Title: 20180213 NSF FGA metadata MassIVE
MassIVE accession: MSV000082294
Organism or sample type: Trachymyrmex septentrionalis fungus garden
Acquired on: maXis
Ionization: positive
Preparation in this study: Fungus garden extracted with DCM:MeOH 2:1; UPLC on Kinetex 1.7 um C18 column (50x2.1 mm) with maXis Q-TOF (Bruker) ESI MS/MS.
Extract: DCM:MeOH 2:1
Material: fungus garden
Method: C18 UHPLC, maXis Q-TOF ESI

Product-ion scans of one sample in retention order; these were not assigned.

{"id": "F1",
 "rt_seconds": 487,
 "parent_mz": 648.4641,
 "moz": [117.095,118.099,141.090,157.123,175.138,251.163,253.170,269.143,274.118,284.145,337.249,353.268,396.264,530.391,547.382,568.411,590.391,591.367,591.411,629.509,645.437,646.481],
 "rel_int": [281,187,196,226,224,255,178,194,174,194,170,172,239,187,185,581,999,174,394,244,211,309]}

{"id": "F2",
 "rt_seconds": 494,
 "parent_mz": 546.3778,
 "moz": [137.058,139.045,149.099,151.140,183.071,186.014,194.204,201.073,205.041,224.157,227.090,298.262,377.189,432.202,434.257,437.220,444.313,487.346,489.330,543.376,544.425,546.376],
 "rel_int": [172,91,133,121,416,90,101,108,155,99,102,117,307,124,364,99,89,129,198,101,84,999]}

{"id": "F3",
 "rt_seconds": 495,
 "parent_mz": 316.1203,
 "moz": [107.043,121.078,124.084,126.003,126.021,141.014,141.033,154.018,156.008,181.148,184.113,187.013,197.084,214.037,217.021,260.059,261.061,261.085,262.062,300.074,301.094,316.124],
 "rel_int": [99,113,89,89,87,84,128,289,88,99,88,82,252,82,132,978,245,161,279,88,96,999]}

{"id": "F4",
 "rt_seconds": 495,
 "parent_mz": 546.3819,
 "moz": [135.078,137.043,151.075,155.070,165.059,183.063,207.132,219.150,265.078,292.159,316.192,317.167,391.994,393.297,432.202,434.255,435.244,486.276,489.326,543.540,544.357,544.419],
 "rel_int": [429,362,329,383,375,853,391,300,341,420,329,325,291,291,337,999,325,370,450,366,908,554]}

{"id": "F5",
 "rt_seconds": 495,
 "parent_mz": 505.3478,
 "moz": [133.062,160.096,171.076,175.115,187.129,190.086,223.063,227.134,232.199,237.062,280.093,281.102,283.108,295.698,339.225,391.222,393.238,463.349,465.363,503.345,503.386,505.346],
 "rel_int": [77,129,102,88,90,108,105,76,107,93,81,235,84,84,88,125,214,136,99,198,82,999]}

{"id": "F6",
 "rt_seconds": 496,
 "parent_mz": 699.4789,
 "moz": [139.042,163.119,174.026,193.120,205.203,282.213,299.118,303.153,307.198,313.133,337.285,365.217,386.099,445.264,561.510,563.367,576.530,599.436,599.499,600.501,601.485,699.472],
 "rel_int": [69,83,98,94,67,82,82,73,73,70,122,66,77,75,88,114,118,86,82,86,70,999]}

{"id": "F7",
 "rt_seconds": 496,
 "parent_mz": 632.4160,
 "moz": [133.102,205.122,220.134,223.066,248.126,251.124,266.133,267.005,280.198,292.169,293.173,294.175,319.181,355.067,356.067,357.058,358.083,358.994,477.334,520.277,521.276,630.425],
 "rel_int": [134,230,140,164,420,145,968,206,136,130,999,233,158,248,170,165,157,165,148,136,198,279]}

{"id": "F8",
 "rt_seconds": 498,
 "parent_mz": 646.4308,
 "moz": [205.103,207.135,208.139,216.136,234.153,235.141,235.168,262.139,280.163,345.183,391.200,422.159,474.285,475.268,534.307,535.297,586.417,587.418,643.452,644.423,644.609,646.440],
 "rel_int": [39,77,37,44,228,39,38,62,146,36,46,59,131,39,135,61,154,90,41,58,35,999]}

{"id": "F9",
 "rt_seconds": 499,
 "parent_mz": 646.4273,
 "moz": [187.130,234.148,234.172,235.146,262.090,262.134,262.155,268.109,280.160,298.164,362.098,362.126,389.196,474.309,534.291,535.284,586.348,586.400,586.429,587.369,644.452,646.418],
 "rel_int": [72,221,182,67,69,100,97,74,96,67,74,107,71,126,160,114,89,230,342,74,69,999]}

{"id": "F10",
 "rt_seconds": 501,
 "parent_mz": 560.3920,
 "moz": [153.097,163.112,177.078,179.116,181.124,193.079,236.131,276.120,311.141,318.134,336.113,336.145,388.244,446.256,447.252,448.255,449.254,450.259,500.355,513.100,558.381,560.399],
 "rel_int": [116,216,135,95,128,95,299,206,107,145,96,145,243,288,170,507,175,154,189,97,157,999]}

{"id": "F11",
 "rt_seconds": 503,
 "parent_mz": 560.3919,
 "moz": [147.124,163.115,190.125,197.082,208.130,236.128,254.142,255.146,276.124,303.158,305.165,306.184,386.231,388.256,389.260,446.251,448.269,449.277,500.376,501.377,558.380,560.397],
 "rel_int": [43,89,112,140,75,208,213,56,88,61,120,59,70,197,79,65,222,92,412,68,52,999]}

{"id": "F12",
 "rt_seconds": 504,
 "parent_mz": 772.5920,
 "moz": [135.115,145.099,149.096,155.144,184.074,185.077,245.228,247.241,257.224,274.254,275.236,276.237,280.266,292.264,293.248,300.289,301.287,392.346,557.516,574.521,592.535,756.550],
 "rel_int": [61,86,48,79,999,91,62,60,103,170,243,51,135,336,83,507,70,54,74,189,123,59]}

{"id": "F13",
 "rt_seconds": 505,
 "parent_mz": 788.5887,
 "moz": [117.076,126.095,138.093,147.117,156.105,165.105,184.075,185.080,186.088,263.267,273.215,274.249,275.219,275.239,290.249,292.273,300.298,308.259,364.323,464.391,474.363,590.515],
 "rel_int": [60,112,99,69,96,62,999,240,119,58,68,111,69,58,126,60,125,108,64,59,54,56]}

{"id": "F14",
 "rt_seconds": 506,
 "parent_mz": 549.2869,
 "moz": [205.058,207.001,252.119,407.349,433.201,434.247,435.260,436.262,447.225,448.262,461.245,462.250,463.251,494.005,517.252,519.257,520.232,521.296,522.265,522.310,534.276,549.286],
 "rel_int": [16,16,14,17,47,22,129,17,55,23,50,18,16,16,18,15,34,127,18,44,25,999]}

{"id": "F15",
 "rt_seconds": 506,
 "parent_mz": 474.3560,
 "moz": [97.062,146.110,153.055,169.091,175.133,197.085,213.091,215.064,216.111,219.135,234.122,250.094,251.187,263.171,297.195,325.335,339.209,359.214,362.228,363.232,427.307,474.351],
 "rel_int": [38,56,35,38,40,39,35,111,34,42,33,88,57,47,37,39,32,53,357,109,40,999]}

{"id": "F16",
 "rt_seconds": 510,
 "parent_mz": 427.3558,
 "moz": [95.091,105.069,109.106,145.100,157.101,163.114,173.101,175.154,177.151,191.116,195.110,201.132,219.148,220.212,243.194,293.228,315.238,409.324,409.363,410.352,411.367,425.298],
 "rel_int": [794,532,755,676,488,467,724,768,410,432,401,427,401,462,415,427,537,781,999,528,467,641]}

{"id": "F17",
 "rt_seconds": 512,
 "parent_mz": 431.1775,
 "moz": [147.100,151.068,152.159,161.132,179.003,191.146,229.009,247.233,282.228,388.133,397.343,401.142,402.138,415.146,416.143,417.154,417.179,418.209,428.299,429.359,429.390,431.178],
 "rel_int": [18,11,18,13,12,14,12,16,14,11,11,15,26,48,54,11,14,11,16,17,12,999]}

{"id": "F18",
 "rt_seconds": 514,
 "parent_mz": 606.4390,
 "moz": [108.091,121.098,171.111,177.088,189.133,190.125,193.117,217.122,235.135,258.145,259.159,276.159,277.165,322.170,336.184,338.193,364.171,434.297,435.307,448.295,494.285,494.321],
 "rel_int": [144,153,134,348,165,376,235,329,252,644,173,999,191,611,939,160,296,707,263,146,136,194]}

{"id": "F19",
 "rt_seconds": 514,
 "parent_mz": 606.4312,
 "moz": [143.090,161.119,189.126,217.129,218.139,230.163,235.144,245.121,258.150,276.163,277.170,294.163,322.170,323.165,336.189,337.187,364.174,382.170,382.206,434.298,435.286,495.332],
 "rel_int": [181,193,325,569,293,168,307,291,535,999,200,188,642,161,419,267,303,155,198,338,196,154]}

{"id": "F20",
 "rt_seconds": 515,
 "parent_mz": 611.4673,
 "moz": [113.091,121.093,133.093,147.112,151.989,159.118,161.128,173.136,175.137,213.152,221.157,221.185,226.102,239.180,259.209,273.192,297.217,313.290,333.250,353.274,437.344,537.447],
 "rel_int": [556,426,472,999,522,564,397,689,468,380,527,422,376,468,577,389,514,372,493,502,435,556]}

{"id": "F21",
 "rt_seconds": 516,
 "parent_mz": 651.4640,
 "moz": [173.141,184.085,189.163,277.107,294.137,305.268,305.902,350.914,369.318,372.185,373.129,373.235,375.148,383.225,426.215,486.311,538.333,557.344,648.388,648.478,649.486,651.467],
 "rel_int": [100,131,94,112,119,99,116,109,102,130,134,144,113,108,109,111,189,109,115,117,234,999]}

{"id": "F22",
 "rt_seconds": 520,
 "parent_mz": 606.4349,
 "moz": [147.048,148.073,189.125,217.122,231.148,255.216,262.142,276.161,277.160,280.162,294.147,304.156,305.171,322.165,323.157,364.260,388.284,434.295,494.319,546.399,546.459,606.438],
 "rel_int": [118,88,59,154,71,69,63,197,116,64,77,215,73,999,147,61,118,214,113,64,68,263]}

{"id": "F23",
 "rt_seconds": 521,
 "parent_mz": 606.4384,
 "moz": [109.066,109.103,157.101,164.086,173.099,192.066,217.123,258.150,262.144,276.159,277.170,280.159,302.210,304.157,305.160,322.166,323.171,389.288,434.288,435.296,546.424,606.430],
 "rel_int": [45,41,41,43,59,96,77,50,53,386,76,66,57,160,57,999,158,46,290,47,43,286]}

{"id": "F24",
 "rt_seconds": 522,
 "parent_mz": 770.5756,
 "moz": [125.058,181.166,184.075,185.076,217.198,245.228,273.228,278.250,279.248,290.248,291.251,300.301,308.260,309.278,364.320,381.338,392.363,560.514,572.520,590.517,591.520,752.576],
 "rel_int": [44,59,999,105,39,53,66,109,35,397,176,77,124,49,48,44,35,59,74,121,34,39]}

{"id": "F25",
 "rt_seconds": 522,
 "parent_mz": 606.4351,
 "moz": [147.049,155.008,191.184,192.066,217.122,262.151,263.130,276.167,276.203,277.166,280.136,304.158,322.164,323.171,388.287,416.280,434.294,435.286,494.302,546.420,547.406,606.442],
 "rel_int": [42,35,35,100,44,46,33,310,35,59,36,186,999,190,42,38,174,53,35,84,38,78]}

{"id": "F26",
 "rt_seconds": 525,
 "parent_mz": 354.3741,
 "moz": [95.069,114.087,121.106,135.117,144.087,144.139,151.026,154.990,158.157,186.178,188.120,205.102,238.163,264.167,284.227,284.298,285.299,352.182,354.379],
 "rel_int": [45,48,95,70,85,38,106,107,77,60,83,71,72,74,30,451,313,68,999]}

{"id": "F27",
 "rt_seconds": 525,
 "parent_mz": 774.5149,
 "moz": [151.146,157.141,184.075,191.183,267.070,277.220,297.134,306.165,334.165,378.194,461.225,506.445,575.502,603.546,662.301,662.393,714.491,715.502,716.488,771.542,772.495,774.520],
 "rel_int": [34,39,999,39,34,44,51,65,56,41,34,34,35,38,35,75,104,82,36,36,98,818]}

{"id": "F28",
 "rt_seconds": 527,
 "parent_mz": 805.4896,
 "moz": [120.964,146.982,163.112,184.075,185.072,205.120,309.132,415.180,416.184,471.233,472.226,527.300,528.278,528.310,563.228,581.233,583.351,619.269,620.285,731.396,731.445,746.487],
 "rel_int": [120,136,239,173,84,110,119,934,150,999,148,988,140,291,251,128,163,82,85,105,119,102]}

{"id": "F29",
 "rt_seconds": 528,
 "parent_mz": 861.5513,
 "moz": [163.113,415.176,416.170,471.237,472.236,472.281,527.296,528.303,529.286,563.189,563.234,564.228,581.239,583.257,619.286,620.302,637.341,675.350,731.405,787.467,800.520,858.556],
 "rel_int": [338,890,319,561,463,130,999,557,81,93,311,98,142,101,89,109,119,147,244,169,148,115]}

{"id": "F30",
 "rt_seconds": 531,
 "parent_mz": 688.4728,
 "moz": [97.105,232.103,234.146,244.131,262.159,280.156,290.144,308.149,309.149,401.238,516.300,516.343,572.395,576.348,577.347,577.383,589.504,628.445,629.447,630.472,686.465,688.464],
 "rel_int": [56,44,55,73,37,52,95,133,67,44,33,56,66,97,40,37,37,169,44,57,87,999]}

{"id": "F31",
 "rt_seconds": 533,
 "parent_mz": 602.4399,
 "moz": [161.116,161.129,205.126,273.189,284.139,304.118,334.257,361.228,376.155,376.180,377.176,378.210,381.157,389.224,488.300,489.303,490.322,491.319,546.410,584.501,600.429,600.560],
 "rel_int": [96,82,71,78,82,70,73,113,90,135,73,140,89,77,217,116,522,183,92,74,999,93]}

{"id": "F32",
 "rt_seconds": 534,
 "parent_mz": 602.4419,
 "moz": [96.089,153.095,173.130,179.113,185.151,190.127,191.184,193.206,198.095,215.108,236.174,288.167,360.169,378.198,391.264,488.259,488.306,490.316,490.401,491.315,600.442,602.446],
 "rel_int": [48,67,44,40,49,40,43,40,48,44,49,39,37,40,41,42,129,315,42,99,161,999]}

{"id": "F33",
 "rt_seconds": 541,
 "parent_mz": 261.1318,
 "moz": [183.098,200.080,200.130,222.103,228.884,249.106,261.133],
 "rel_int": [69,86,137,113,61,99,999]}

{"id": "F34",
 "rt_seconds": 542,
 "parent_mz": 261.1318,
 "moz": [159.110,162.094,168.080,171.089,184.090,185.095,187.136,192.178,261.131],
 "rel_int": [75,49,91,130,77,76,101,119,999]}

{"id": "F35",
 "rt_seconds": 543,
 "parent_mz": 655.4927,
 "moz": [98.104,101.072,145.106,161.137,173.129,179.177,187.154,189.089,263.250,319.176,319.224,329.206,339.305,376.255,377.266,401.295,424.386,445.399,486.343,653.230,653.468,655.492],
 "rel_int": [77,78,70,85,72,78,91,92,72,79,106,72,67,72,86,72,105,70,77,67,150,999]}

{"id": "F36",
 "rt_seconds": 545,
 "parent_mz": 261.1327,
 "moz": [105.068,112.091,122.102,185.136,218.173],
 "rel_int": [624,999,735,639,599]}

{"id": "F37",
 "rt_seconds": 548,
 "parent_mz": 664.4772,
 "moz": [234.148,260.121,278.136,324.139,334.201,335.205,336.225,372.261,380.205,436.257,440.222,446.313,492.333,550.363,551.306,552.350,553.352,554.338,555.374,661.447,662.482,664.474],
 "rel_int": [99,135,228,178,174,125,121,91,219,81,134,207,211,136,78,757,396,91,100,76,123,999]}

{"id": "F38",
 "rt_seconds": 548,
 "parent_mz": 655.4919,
 "moz": [113.129,175.005,195.104,211.152,223.115,271.200,273.108,284.086,287.228,315.189,317.181,318.205,339.292,373.247,374.223,375.212,375.309,434.705,499.247,531.360,653.468,655.492],
 "rel_int": [153,169,124,100,136,116,106,100,135,113,158,194,158,96,110,127,96,118,147,100,189,999]}

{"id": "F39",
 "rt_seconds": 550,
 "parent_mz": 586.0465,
 "moz": [101.024,105.070,141.053,165.952,173.138,186.009,187.142,231.141,287.243,325.033,349.942,393.984,412.355,414.963,434.013,456.015,496.985,531.188,557.439,558.027,559.012,586.049],
 "rel_int": [150,213,124,133,179,162,127,130,125,122,131,189,127,119,125,274,122,133,162,999,343,272]}

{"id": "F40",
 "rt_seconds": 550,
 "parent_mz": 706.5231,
 "moz": [262.143,265.185,275.210,280.158,306.143,324.147,325.152,334.130,335.132,352.134,436.267,482.284,520.468,533.367,535.429,563.498,594.349,594.403,595.397,703.453,704.493,706.532],
 "rel_int": [138,151,165,233,332,182,159,148,196,203,202,296,158,159,165,161,148,635,279,200,147,999]}

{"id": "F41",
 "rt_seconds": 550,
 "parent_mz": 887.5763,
 "moz": [239.246,293.204,319.160,340.164,377.001,531.225,585.455,591.260,592.146,592.272,593.281,608.263,609.222,609.276,611.295,723.570,734.503,869.556,870.546,883.577,884.664,887.576],
 "rel_int": [139,132,184,147,148,170,132,874,170,368,142,308,161,999,147,174,142,171,130,166,204,689]}

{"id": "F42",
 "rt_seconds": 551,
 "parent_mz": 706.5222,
 "moz": [123.059,125.109,139.114,154.053,233.070,251.081,279.232,297.166,306.124,309.201,352.136,418.256,436.263,482.270,564.523,583.287,594.391,595.393,596.412,674.069,704.486,706.525],
 "rel_int": [155,156,131,124,120,149,217,118,130,146,130,136,306,204,123,130,408,268,135,297,142,999]}

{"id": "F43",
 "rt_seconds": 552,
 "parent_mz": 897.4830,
 "moz": [149.060,163.110,191.152,217.120,312.259,388.192,415.186,415.351,416.182,563.233,564.224,585.498,619.300,620.296,675.372,676.372,730.292,731.421,814.540,815.566,816.549,863.442],
 "rel_int": [304,300,156,135,132,178,198,131,226,999,361,127,302,446,436,293,128,202,146,167,149,128]}

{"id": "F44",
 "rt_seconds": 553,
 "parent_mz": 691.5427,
 "moz": [123.111,133.102,175.157,186.118,217.168,250.135,255.184,272.198,313.171,391.263,391.296,419.322,437.342,438.386,471.350,539.415,575.485,576.361,597.467,625.436,661.509,691.534],
 "rel_int": [61,55,64,60,50,48,58,52,51,117,77,63,72,53,60,55,60,52,62,50,70,999]}

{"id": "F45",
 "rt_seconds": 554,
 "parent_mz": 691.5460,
 "moz": [107.087,123.120,163.114,168.986,191.176,219.183,252.143,267.147,283.175,352.333,379.264,391.256,393.252,467.396,533.406,538.359,575.459,687.546,688.475,689.425,689.558,691.545],
 "rel_int": [98,125,81,84,75,83,85,84,80,97,98,134,78,76,77,79,91,77,85,118,83,999]}

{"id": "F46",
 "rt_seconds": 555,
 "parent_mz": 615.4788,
 "moz": [111.123,151.072,163.039,169.051,170.081,177.090,179.038,193.123,194.133,195.061,197.079,207.144,223.057,241.074,243.224,249.232,297.132,309.206,310.212,337.251,469.354,599.413],
 "rel_int": [140,249,141,285,129,999,134,749,136,474,295,160,388,607,162,158,161,150,126,298,192,139]}

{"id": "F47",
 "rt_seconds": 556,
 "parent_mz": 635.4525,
 "moz": [163.115,169.057,171.110,194.084,217.106,229.149,261.150,291.237,294.127,315.160,339.290,339.312,409.183,521.283,521.314,523.331,525.351,578.373,585.540,597.491,633.446,635.456],
 "rel_int": [345,176,143,166,163,139,149,147,165,151,165,143,349,591,556,310,151,149,170,176,999,962]}

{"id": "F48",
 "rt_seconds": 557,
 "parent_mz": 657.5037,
 "moz": [147.115,149.064,151.081,152.070,199.131,217.195,222.123,229.152,240.120,241.080,255.116,267.209,275.206,275.277,321.246,346.992,440.351,447.306,548.374,605.519,618.516,655.494],
 "rel_int": [444,457,490,529,490,679,483,424,424,653,620,477,490,424,783,490,535,477,477,483,503,999]}

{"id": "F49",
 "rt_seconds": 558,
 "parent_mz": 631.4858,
 "moz": [117.073,156.104,193.137,195.104,228.142,248.203,265.184,269.234,296.130,299.172,351.230,367.404,393.351,408.993,415.376,493.397,504.343,611.516,612.465,617.107,629.452,629.474],
 "rel_int": [324,314,435,462,287,314,999,319,273,328,509,296,324,379,287,407,347,291,444,421,453,439]}

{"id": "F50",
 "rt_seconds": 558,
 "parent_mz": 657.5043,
 "moz": [119.095,149.062,165.095,167.106,173.134,181.095,193.088,239.056,264.122,267.097,313.134,341.302,366.210,403.350,411.372,477.336,543.408,600.490,654.697,655.470,655.524,657.504],
 "rel_int": [269,104,105,130,120,122,136,105,110,157,117,109,107,156,120,105,143,117,112,225,167,999]}

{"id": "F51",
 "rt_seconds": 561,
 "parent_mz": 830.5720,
 "moz": [109.100,130.087,136.122,179.082,213.165,249.212,288.150,334.157,352.171,355.135,421.340,650.607,658.414,718.423,768.543,769.560,770.541,771.528,771.604,772.556,828.570,830.566],
 "rel_int": [107,94,99,86,102,86,216,172,113,95,90,85,136,136,154,99,217,132,86,85,235,999]}

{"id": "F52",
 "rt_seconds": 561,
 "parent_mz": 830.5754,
 "moz": [142.082,184.073,235.151,242.141,288.155,307.179,313.298,333.152,334.167,335.168,352.173,362.905,456.148,598.391,650.548,658.417,768.542,770.557,771.520,771.559,828.538,830.575],
 "rel_int": [74,72,72,89,132,76,71,116,129,129,191,70,102,96,79,101,99,203,85,124,176,999]}

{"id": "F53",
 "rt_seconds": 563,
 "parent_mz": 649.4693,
 "moz": [96.084,121.068,121.103,139.073,167.069,169.097,175.149,190.103,195.068,203.180,213.077,261.196,276.116,304.169,366.217,423.282,537.313,538.334,538.372,647.429,647.468,649.476],
 "rel_int": [97,88,78,88,94,80,87,91,107,98,166,80,79,215,123,89,217,80,100,266,240,999]}

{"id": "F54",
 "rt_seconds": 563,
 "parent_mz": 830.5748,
 "moz": [157.077,162.136,240.149,242.167,244.174,260.202,270.151,279.214,288.153,316.165,334.164,334.202,352.189,410.370,650.581,659.416,710.661,770.556,771.535,771.576,828.555,830.576],
 "rel_int": [48,77,58,84,55,47,92,48,63,57,130,112,74,50,53,56,49,177,90,139,70,999]}

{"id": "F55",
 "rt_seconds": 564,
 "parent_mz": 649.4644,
 "moz": [149.052,194.130,195.069,206.117,207.133,213.075,251.144,286.141,294.137,332.154,362.200,365.183,378.284,421.339,425.221,535.325,536.330,537.336,589.441,590.431,647.437,649.464],
 "rel_int": [65,79,90,75,66,542,64,82,167,93,73,68,63,62,108,76,65,207,179,167,409,999]}

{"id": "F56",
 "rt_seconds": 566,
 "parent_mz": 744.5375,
 "moz": [184.077,208.210,216.150,226.221,244.132,251.091,264.271,308.154,317.229,411.368,460.270,485.376,546.522,572.394,573.408,605.543,632.423,633.438,684.522,685.528,742.523,744.539],
 "rel_int": [90,85,56,117,125,72,154,214,49,53,138,49,62,115,124,62,168,69,249,74,147,999]}

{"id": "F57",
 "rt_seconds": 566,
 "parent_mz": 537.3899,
 "moz": [97.099,137.049,149.134,164.984,204.156,205.172,239.095,251.267,282.281,282.313,283.281,287.291,318.770,336.809,339.908,381.803,408.795,453.791,486.178,505.372,506.359,507.376],
 "rel_int": [172,102,104,139,100,153,137,104,308,123,150,118,137,114,100,128,106,204,120,999,579,269]}

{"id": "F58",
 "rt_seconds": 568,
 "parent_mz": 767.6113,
 "moz": [133.101,145.103,184.075,192.119,203.157,210.092,234.160,251.185,280.160,308.150,310.162,312.209,352.246,439.369,507.342,508.351,601.451,763.572,764.596,764.655,765.480,765.577],
 "rel_int": [156,145,591,145,171,184,338,149,201,999,266,163,171,156,275,175,170,165,296,229,236,397]}

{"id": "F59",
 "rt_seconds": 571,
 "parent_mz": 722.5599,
 "moz": [97.065,110.103,122.104,150.132,151.151,207.097,214.123,218.115,234.142,244.132,260.117,262.128,272.129,290.129,291.137,308.144,359.213,359.303,405.374,593.431,719.544,720.526],
 "rel_int": [144,121,102,113,117,130,148,111,220,345,102,160,185,285,217,999,109,140,103,103,136,133]}

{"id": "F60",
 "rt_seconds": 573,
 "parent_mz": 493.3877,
 "moz": [153.084,199.983,217.810,223.132,225.178,245.787,269.125,269.147,274.808,276.067,290.778,291.815,318.783,324.894,337.812,363.718,381.262,382.244,383.238,392.233,408.772,493.390],
 "rel_int": [65,78,71,90,54,45,85,168,131,69,84,80,131,81,51,61,846,240,57,63,61,999]}

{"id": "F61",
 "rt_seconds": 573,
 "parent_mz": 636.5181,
 "moz": [117.961,150.092,163.109,181.121,190.124,191.118,192.144,193.093,216.103,218.117,220.103,225.073,236.136,262.118,264.127,265.131,280.118,282.138,309.010,481.739,633.599,634.169],
 "rel_int": [34,78,60,63,193,39,228,38,68,115,80,36,100,62,999,61,47,59,35,36,41,53]}

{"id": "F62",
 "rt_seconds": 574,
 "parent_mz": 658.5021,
 "moz": [149.136,159.131,160.123,187.158,199.147,225.083,250.164,287.251,405.350,405.383,434.257,435.254,436.269,544.368,545.379,546.312,546.381,546.478,547.381,638.643,656.491,658.505],
 "rel_int": [23,27,22,23,20,27,21,20,25,24,48,27,20,39,33,24,260,23,123,20,53,999]}

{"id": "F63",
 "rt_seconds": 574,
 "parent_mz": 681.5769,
 "moz": [109.103,121.099,123.118,135.111,173.142,189.169,191.177,199.150,217.162,219.182,264.133,265.257,269.231,282.139,282.283,300.284,323.286,405.356,406.354,423.356,648.646,666.658],
 "rel_int": [637,378,282,291,286,432,314,319,941,263,649,492,338,600,746,282,413,999,439,767,282,361]}
